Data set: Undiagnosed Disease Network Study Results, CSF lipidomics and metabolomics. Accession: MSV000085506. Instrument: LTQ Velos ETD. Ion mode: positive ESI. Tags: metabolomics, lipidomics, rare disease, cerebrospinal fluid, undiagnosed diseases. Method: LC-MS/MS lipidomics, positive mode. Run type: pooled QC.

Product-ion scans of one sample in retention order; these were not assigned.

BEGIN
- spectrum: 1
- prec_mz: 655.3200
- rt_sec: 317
# mass,relative abundance
283.1100,3
313.1210,8
369.1839,21
487.1295,3
543.1924,50
599.2554,100
655.3181,65
END

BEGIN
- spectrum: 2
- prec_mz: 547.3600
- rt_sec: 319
# mass,relative abundance
247.0760,17
371.1563,8
417.3172,9
421.2233,30
473.3752,8
475.4589,7
486.4300,7
487.2695,45
488.3707,13
489.2943,21
491.1463,8
498.8911,15
503.3253,10
505.0357,6
515.4251,9
528.4803,15
529.3267,83
530.3156,100
535.7415,7
538.2150,17
538.8154,8
541.0240,49
END

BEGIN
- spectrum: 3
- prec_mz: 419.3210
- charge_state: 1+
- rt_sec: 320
# mass,relative abundance
133.0844,4
134.0906,3
149.0793,3
150.0857,3
162.1109,22
163.1172,45
190.0839,6
191.0901,90
191.1122,3
192.0961,100
208.1165,3
209.1227,52
372.3099,3
373.3160,6
END

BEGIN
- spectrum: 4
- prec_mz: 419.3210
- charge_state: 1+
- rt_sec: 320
# mass,relative abundance
162.1122,2
163.1750,6
190.0755,2
191.0911,15
192.0738,13
208.1586,11
209.0974,100
372.2786,7
373.2644,10
400.3032,18
401.2916,29
410.7574,2
END

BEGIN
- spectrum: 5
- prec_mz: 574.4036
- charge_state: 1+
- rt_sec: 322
# mass,relative abundance
184.0743,9
366.1027,4
487.2933,5
497.3550,8
498.2619,3
514.2812,5
515.0878,10
516.2159,7
526.5394,5
527.4825,10
528.4042,5
530.9448,6
536.5135,4
538.4095,6
539.3662,16
542.4284,4
555.1971,4
556.3516,28
557.2531,59
558.1695,4
565.3131,100
566.0576,48
END

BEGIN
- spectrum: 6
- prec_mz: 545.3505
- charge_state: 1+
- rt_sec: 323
# mass,relative abundance
167.0240,7
245.0182,33
272.2578,17
285.0656,8
345.2215,9
370.9771,7
388.9131,7
415.1597,15
419.0848,34
420.8227,13
463.2996,12
471.3020,11
485.0301,35
486.0742,17
489.1492,9
509.1450,11
510.3433,20
513.1943,21
527.4614,30
536.2783,43
537.4967,19
545.3569,100
END

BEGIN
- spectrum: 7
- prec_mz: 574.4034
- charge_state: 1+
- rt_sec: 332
# mass,relative abundance
181.2255,8
471.2202,26
476.0909,11
481.4860,21
489.2800,9
497.3734,23
498.3551,9
507.6118,10
511.2862,9
514.0744,35
515.1996,23
516.3179,23
517.9363,14
529.4537,9
530.5004,13
538.2653,17
539.2774,57
542.5228,17
556.2533,80
557.2906,100
562.6119,14
565.2147,18
END

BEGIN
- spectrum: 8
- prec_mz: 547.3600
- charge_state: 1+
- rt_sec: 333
# mass,relative abundance
197.0879,4
357.1589,5
415.2314,7
417.4115,5
453.2729,4
459.3164,6
465.3900,5
473.3138,5
487.2497,59
488.3492,11
489.3089,6
501.4732,5
503.4835,11
509.3817,6
511.3427,7
512.3362,7
515.1641,4
529.2552,100
530.3340,77
538.2336,34
538.9290,13
541.1470,8
END

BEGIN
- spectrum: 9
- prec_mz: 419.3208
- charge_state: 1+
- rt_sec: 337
# mass,relative abundance
133.0845,5
134.0907,4
149.0795,2
150.0857,2
162.1111,21
163.1173,46
190.0841,5
191.0902,83
191.1114,2
192.0962,100
208.1168,3
209.1229,65
372.3106,4
373.3165,8
END

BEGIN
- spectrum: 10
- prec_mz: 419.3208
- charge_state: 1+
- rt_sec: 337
# mass,relative abundance
162.1599,3
163.1612,6
190.1599,2
191.1275,14
192.1174,14
208.2321,11
209.1284,100
372.3420,8
373.3381,11
400.3602,18
401.3094,27
END

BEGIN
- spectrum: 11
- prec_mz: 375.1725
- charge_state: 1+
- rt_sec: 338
# mass,relative abundance
263.0479,48
319.1106,100
375.1738,62
END

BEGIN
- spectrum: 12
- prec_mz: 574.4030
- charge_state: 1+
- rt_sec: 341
# mass,relative abundance
273.2148,2
327.2064,2
416.2643,3
417.2060,3
441.7234,2
488.4130,5
497.4008,4
502.5747,3
503.2433,4
514.2802,5
521.3765,4
528.3175,2
538.5029,3
539.4003,8
542.3273,6
547.0949,2
555.3102,8
556.3923,100
557.3430,59
558.0394,4
565.8596,4
END

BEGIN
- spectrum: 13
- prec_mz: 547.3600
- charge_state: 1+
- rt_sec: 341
# mass,relative abundance
343.0922,3
459.3782,3
473.0264,2
475.1154,15
485.1290,2
487.1961,27
488.2664,9
489.2360,2
503.3220,3
511.2910,2
512.2465,3
529.2683,33
530.3105,38
538.1393,100
538.8439,25
END

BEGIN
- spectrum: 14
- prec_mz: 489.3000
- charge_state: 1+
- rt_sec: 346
# mass,relative abundance
319.1084,5
320.1138,13
321.1171,12
328.1432,2
375.1730,10
376.1768,59
377.1797,100
429.2639,2
432.2411,5
433.2426,20
END

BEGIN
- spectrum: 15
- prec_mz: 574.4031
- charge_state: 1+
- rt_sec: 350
# mass,relative abundance
133.1127,3
420.4953,7
451.3387,22
452.3742,19
487.2172,5
497.3798,6
514.3967,6
515.2979,4
516.2132,3
517.3366,3
518.2407,3
519.6165,3
538.4091,4
539.4116,10
542.5022,3
544.0848,3
555.4944,8
556.4312,100
557.4556,74
565.3282,3
565.9526,4
574.4003,34
END

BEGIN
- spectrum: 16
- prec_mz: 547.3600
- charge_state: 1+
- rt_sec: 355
# mass,relative abundance
375.3886,3
417.2032,3
432.3148,3
459.2794,4
475.0867,7
485.4524,3
487.2151,31
488.2888,21
489.1694,4
490.3562,3
491.1107,5
511.4519,3
512.5399,3
515.2055,3
529.2751,55
530.3854,52
538.2119,100
538.9208,32
END

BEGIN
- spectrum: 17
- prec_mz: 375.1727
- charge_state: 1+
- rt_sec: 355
# mass,relative abundance
263.0481,59
264.0514,6
319.1108,100
320.1143,12
375.1742,64
END

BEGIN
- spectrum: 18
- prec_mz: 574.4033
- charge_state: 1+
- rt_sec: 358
# mass,relative abundance
227.1071,34
311.1160,16
341.1448,17
415.2156,19
427.2739,21
451.3495,16
468.0463,19
481.4467,100
487.1931,56
488.1538,84
495.8739,25
497.3737,39
502.3761,22
513.5428,51
514.3002,26
519.1664,45
539.3873,27
542.2151,15
556.3993,75
557.5690,98
565.3113,18
566.2013,23
END

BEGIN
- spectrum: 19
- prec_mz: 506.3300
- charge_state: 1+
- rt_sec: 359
# mass,relative abundance
125.9937,3
156.0273,3
192.0681,3
227.7486,3
263.0280,3
291.3043,4
320.1115,7
321.1156,6
323.3348,3
359.8355,3
375.1687,13
376.1770,63
377.1796,100
418.1553,3
432.2397,22
433.2421,69
489.3051,24
END

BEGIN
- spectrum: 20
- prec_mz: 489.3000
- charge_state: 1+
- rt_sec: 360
# mass,relative abundance
376.1830,6
377.1661,10
431.2047,4
432.2342,38
433.2201,100
433.9648,3
471.2968,40
472.3150,59
END

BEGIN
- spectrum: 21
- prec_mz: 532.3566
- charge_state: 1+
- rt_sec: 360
# mass,relative abundance
431.2043,23
487.2881,100
515.3334,29
END

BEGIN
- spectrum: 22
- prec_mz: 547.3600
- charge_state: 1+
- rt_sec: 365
# mass,relative abundance
269.0804,3
329.1280,3
357.2753,4
387.2955,4
447.3391,4
454.4982,4
459.3303,5
481.1067,3
487.1733,41
488.3067,9
489.2961,9
491.1682,8
501.3596,7
503.1730,3
504.2090,4
513.4354,3
514.8155,4
515.4622,5
529.3221,65
530.3432,100
531.4127,4
538.2825,19
END

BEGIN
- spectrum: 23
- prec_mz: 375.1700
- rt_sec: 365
# mass,relative abundance
263.0477,26
319.1104,100
375.1736,97
END

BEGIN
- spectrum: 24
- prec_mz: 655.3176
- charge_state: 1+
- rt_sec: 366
# mass,relative abundance
175.0161,2
181.0268,7
227.0476,2
231.0791,2
283.1106,9
313.1213,25
369.1843,43
487.1301,11
543.1933,95
599.2562,100
655.3192,32
END

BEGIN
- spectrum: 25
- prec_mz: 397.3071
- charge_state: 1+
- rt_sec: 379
# mass,relative abundance
137.0279,7
207.1249,8
209.1316,8
251.2096,9
267.1442,11
271.0591,23
283.1924,8
297.1108,8
309.2515,18
319.3040,7
321.1801,11
323.2535,10
337.1803,49
338.2130,10
339.1143,14
351.2152,14
355.3098,7
361.2425,29
365.2965,7
378.2702,7
379.2859,100
380.3084,21
END

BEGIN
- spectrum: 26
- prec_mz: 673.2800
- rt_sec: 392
# mass,relative abundance
331.0871,6
387.1503,14
505.0958,9
561.1588,73
617.2210,100
673.2842,40
END

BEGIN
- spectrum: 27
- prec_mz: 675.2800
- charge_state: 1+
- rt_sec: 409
# mass,relative abundance
200.9899,6
333.0847,15
388.1538,2
389.1478,18
506.1008,2
507.0938,22
562.1624,9
563.1565,100
618.2256,4
619.2195,71
675.2839,14
END

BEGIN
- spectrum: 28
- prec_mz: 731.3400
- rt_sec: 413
# mass,relative abundance
173.1624,3
221.1644,3
385.2641,3
463.3980,4
521.4710,11
522.4551,4
601.4875,4
637.4488,4
643.2260,3
653.5226,3
654.4920,4
657.5018,4
671.2449,13
673.2855,100
673.8873,5
675.2421,8
692.8820,3
695.3767,8
696.4066,4
699.4481,4
713.4481,79
714.5832,42
END

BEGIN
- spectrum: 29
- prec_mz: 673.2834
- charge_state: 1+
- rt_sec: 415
# mass,relative abundance
198.9929,6
331.0871,17
387.1502,19
505.0956,22
561.1588,100
617.2210,67
673.2842,13
END

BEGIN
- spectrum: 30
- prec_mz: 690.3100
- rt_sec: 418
# mass,relative abundance
305.2075,9
504.4289,9
505.2870,27
506.3206,22
558.2070,6
599.4687,12
605.0972,16
612.4748,7
613.3217,35
616.8083,7
629.5717,6
630.2703,17
631.3355,43
644.6301,6
646.0340,10
647.5139,17
654.5494,7
658.3794,8
672.4116,57
673.4660,100
674.9591,7
681.3911,13
END

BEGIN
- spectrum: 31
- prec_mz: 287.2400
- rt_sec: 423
# mass,relative abundance
159.1732,4
161.0911,3
163.0697,5
173.1178,3
177.1283,4
185.0857,3
189.1409,3
191.2070,3
199.1903,3
201.1154,14
203.1966,3
213.1749,6
215.1458,16
217.1790,4
227.1233,9
229.1320,12
231.1477,10
241.1627,3
243.1508,7
245.1627,7
259.1437,7
269.1906,100
END

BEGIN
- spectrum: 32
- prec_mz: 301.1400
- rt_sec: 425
# mass,relative abundance
167.1072,1
240.2332,1
245.0788,1
255.2109,1
273.2215,1
283.2067,4
301.1431,100
END

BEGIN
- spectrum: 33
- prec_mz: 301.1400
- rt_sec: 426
# mass,relative abundance
123.1344,9
135.0914,5
161.0834,4
167.0803,28
173.1475,6
179.0380,4
191.0589,5
193.1152,6
217.1435,5
227.1570,6
231.1084,13
239.1955,5
240.1990,17
241.1364,16
243.1819,12
245.0667,13
255.1686,35
259.1643,13
265.2143,6
273.2022,35
283.1560,100
284.0863,6
END

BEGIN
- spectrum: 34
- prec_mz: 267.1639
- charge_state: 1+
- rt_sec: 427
# mass,relative abundance
109.1116,6
123.0402,33
165.1508,6
169.0935,59
171.2124,7
177.0883,8
179.1901,6
183.0858,24
185.1587,6
193.1892,8
195.1768,9
197.1582,9
203.1213,13
205.1784,8
207.0766,15
209.1377,29
211.1385,25
221.2051,13
225.1068,25
235.2676,7
239.2473,10
249.1410,100
END

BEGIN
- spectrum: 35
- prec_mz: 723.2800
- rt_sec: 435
# mass,relative abundance
189.0322,3
245.0949,15
301.1576,2
311.0016,14
367.0641,100
381.0798,8
423.1270,13
437.1426,64
611.1509,10
667.2146,28
723.2767,26
END

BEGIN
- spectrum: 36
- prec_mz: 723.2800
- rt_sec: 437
# mass,relative abundance
310.9689,3
366.9826,22
423.0945,8
437.0841,19
611.1823,5
667.1876,100
705.3730,13
706.4736,6
END

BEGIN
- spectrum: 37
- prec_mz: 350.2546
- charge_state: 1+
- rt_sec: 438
# mass,relative abundance
115.0940,15
117.0733,3
133.1048,8
135.0841,4
143.0892,15
171.1205,100
218.1577,7
350.2552,9
END

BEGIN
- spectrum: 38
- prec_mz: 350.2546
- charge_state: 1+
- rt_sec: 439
# mass,relative abundance
115.1342,3
140.0133,2
143.0471,6
144.1471,6
171.1288,100
218.1252,87
332.2863,6
333.2705,5
END

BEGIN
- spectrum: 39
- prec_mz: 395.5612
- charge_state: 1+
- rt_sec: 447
# mass,relative abundance
94.0802,2
95.0864,100
96.0931,2
END

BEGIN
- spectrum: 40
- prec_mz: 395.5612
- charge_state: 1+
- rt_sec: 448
# mass,relative abundance
95.0620,81
96.0874,8
239.2250,3
267.2369,4
307.2388,4
333.2305,2
335.3427,5
337.2968,4
348.9307,4
359.1358,2
377.3934,100
378.1454,8
END

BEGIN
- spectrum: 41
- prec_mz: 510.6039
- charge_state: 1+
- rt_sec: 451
# mass,relative abundance
133.0846,6
134.0908,5
150.0858,3
162.1112,9
163.1174,50
164.1236,32
191.0903,40
192.0964,100
192.1167,2
193.1024,35
209.1230,3
210.1293,73
211.1342,3
END

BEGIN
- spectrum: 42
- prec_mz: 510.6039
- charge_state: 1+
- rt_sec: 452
# mass,relative abundance
133.0562,2
150.0949,3
162.1016,4
163.1143,13
164.1003,4
191.1057,17
192.0685,36
193.0630,13
209.2159,6
210.0902,100
211.0700,7
490.6910,4
491.5740,40
492.5632,63
493.4086,6
END

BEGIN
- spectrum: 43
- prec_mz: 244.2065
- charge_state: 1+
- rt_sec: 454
# mass,relative abundance
113.1270,5
167.1281,21
185.1113,6
186.1435,10
198.1342,7
202.1440,7
216.1218,8
226.2208,100
227.1516,49
241.8061,5
END

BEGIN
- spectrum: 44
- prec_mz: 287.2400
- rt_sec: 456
# mass,relative abundance
147.1153,3
149.0887,2
159.1703,3
161.1922,3
163.1830,5
175.1928,2
177.2068,4
189.2223,3
199.1584,2
201.2532,3
203.1874,5
213.1659,6
215.1787,8
217.2206,4
227.2266,4
229.1643,10
231.1768,16
243.1549,7
245.2611,4
259.2336,38
269.2484,100
270.3105,2
END

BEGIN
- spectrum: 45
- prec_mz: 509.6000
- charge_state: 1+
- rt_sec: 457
# mass,relative abundance
133.0845,8
134.0905,3
149.0796,3
150.0854,3
162.1111,29
163.1173,58
164.1236,21
190.0839,9
191.0902,81
191.1114,3
192.0963,100
193.1024,22
209.1228,47
210.1293,50
END

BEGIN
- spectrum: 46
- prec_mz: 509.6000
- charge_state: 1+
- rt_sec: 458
# mass,relative abundance
133.0951,3
149.0519,3
150.0787,3
162.0941,10
163.1134,11
190.0272,5
191.0756,36
192.0707,41
193.0427,13
209.0971,75
210.0885,81
211.0749,4
303.2184,4
389.4483,4
411.2915,2
449.1152,3
451.1851,2
453.0287,3
463.5316,58
489.5892,3
491.5517,100
492.4229,3
END

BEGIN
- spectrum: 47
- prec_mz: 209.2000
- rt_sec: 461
# mass,relative abundance
121.1231,3
125.1191,3
135.1434,4
139.1291,23
149.0855,40
151.1077,5
152.1763,12
153.1994,11
163.1996,7
167.0908,38
173.1503,3
181.1951,6
189.9595,2
191.1049,100
192.2054,26
END

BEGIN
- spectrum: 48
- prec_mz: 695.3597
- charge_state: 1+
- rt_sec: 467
# mass,relative abundance
431.1816,2
517.3804,3
545.6906,4
579.7905,3
656.8719,10
658.8463,5
676.7454,3
686.8478,100
END

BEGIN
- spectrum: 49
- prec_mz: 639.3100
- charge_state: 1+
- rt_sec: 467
# mass,relative abundance
337.0247,3
338.0284,3
339.0291,2
393.0877,5
394.0909,8
395.0927,7
470.1218,2
471.1244,3
525.1818,2
526.1848,15
527.1874,31
582.2480,23
583.2504,100
639.3138,15
END

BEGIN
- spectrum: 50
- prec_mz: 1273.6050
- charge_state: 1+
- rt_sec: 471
# mass,relative abundance
125.9057,2
196.0857,2
207.2573,2
285.2150,2
292.8881,2
337.0275,4
393.0873,9
525.1804,34
581.2445,100
637.3093,22
816.8307,3
873.3548,2
END

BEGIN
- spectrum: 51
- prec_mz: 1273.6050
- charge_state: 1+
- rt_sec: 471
# mass,relative abundance
525.1465,12
581.2265,37
637.2639,100
637.9814,3
END

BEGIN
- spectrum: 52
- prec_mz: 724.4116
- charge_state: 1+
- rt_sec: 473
# mass,relative abundance
326.3104,15
467.0263,11
563.7686,16
626.4486,27
629.5991,17
637.4168,23
638.2962,100
647.5838,15
656.4420,41
667.1844,21
668.1987,27
669.2530,49
675.5233,53
676.4139,12
677.3531,28
686.8837,26
691.7762,12
692.6039,14
696.7031,23
706.4830,40
707.6063,77
716.4576,15
END

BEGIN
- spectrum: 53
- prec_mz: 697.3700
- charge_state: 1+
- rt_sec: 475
# mass,relative abundance
625.9552,3
637.3070,100
638.3603,7
659.2725,39
660.2277,11
668.6511,3
688.4868,17
END

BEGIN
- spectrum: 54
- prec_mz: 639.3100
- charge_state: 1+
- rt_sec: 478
# mass,relative abundance
337.0247,3
338.0287,4
339.0297,2
393.0869,4
394.0909,8
395.0926,6
470.1205,2
471.1253,3
525.1729,3
526.1843,14
527.1873,30
582.2480,23
583.2504,100
639.3139,15
END

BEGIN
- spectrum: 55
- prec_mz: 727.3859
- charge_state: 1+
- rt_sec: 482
# mass,relative abundance
181.0268,4
283.1103,4
313.1213,9
369.1841,44
370.1871,10
557.2079,24
558.2122,8
613.2711,92
614.2754,32
669.3343,100
670.3378,46
671.3441,4
727.3911,4
END

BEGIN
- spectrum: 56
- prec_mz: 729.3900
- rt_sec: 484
# mass,relative abundance
92.0716,2
111.9720,2
199.8470,2
203.9493,3
265.1160,2
319.7211,2
366.8177,2
369.1819,9
370.1893,9
371.1756,2
434.9576,3
499.4857,2
557.2013,3
613.2723,13
614.2737,37
615.2764,22
669.3344,16
670.3369,100
671.3403,62
729.3959,21
END

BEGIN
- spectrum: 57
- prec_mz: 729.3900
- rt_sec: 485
# mass,relative abundance
669.4517,17
670.3977,100
671.3677,21
END

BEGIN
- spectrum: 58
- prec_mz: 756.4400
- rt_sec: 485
# mass,relative abundance
100.9654,3
129.0283,4
157.8602,4
172.9922,4
214.8497,3
230.0458,4
251.9010,3
369.1842,10
405.3255,4
525.1550,6
526.8551,4
557.2019,8
613.2704,34
653.1819,4
669.3348,100
756.4379,25
END

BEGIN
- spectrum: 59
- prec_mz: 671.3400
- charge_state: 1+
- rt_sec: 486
# mass,relative abundance
181.0267,26
182.0302,6
189.0319,4
245.0949,8
246.0979,5
283.1103,11
284.1140,9
313.1212,28
314.1246,26
315.1265,8
369.1842,70
370.1873,97
371.1898,38
384.2031,4
502.1499,4
557.2083,14
558.2123,59
559.2147,40
613.2704,12
614.2750,100
615.2772,91
671.3406,49
END

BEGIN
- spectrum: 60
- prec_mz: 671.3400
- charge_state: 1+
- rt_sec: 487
# mass,relative abundance
369.2276,4
370.2063,5
558.2123,6
559.2036,2
613.6608,23
614.3262,100
615.1129,30
END
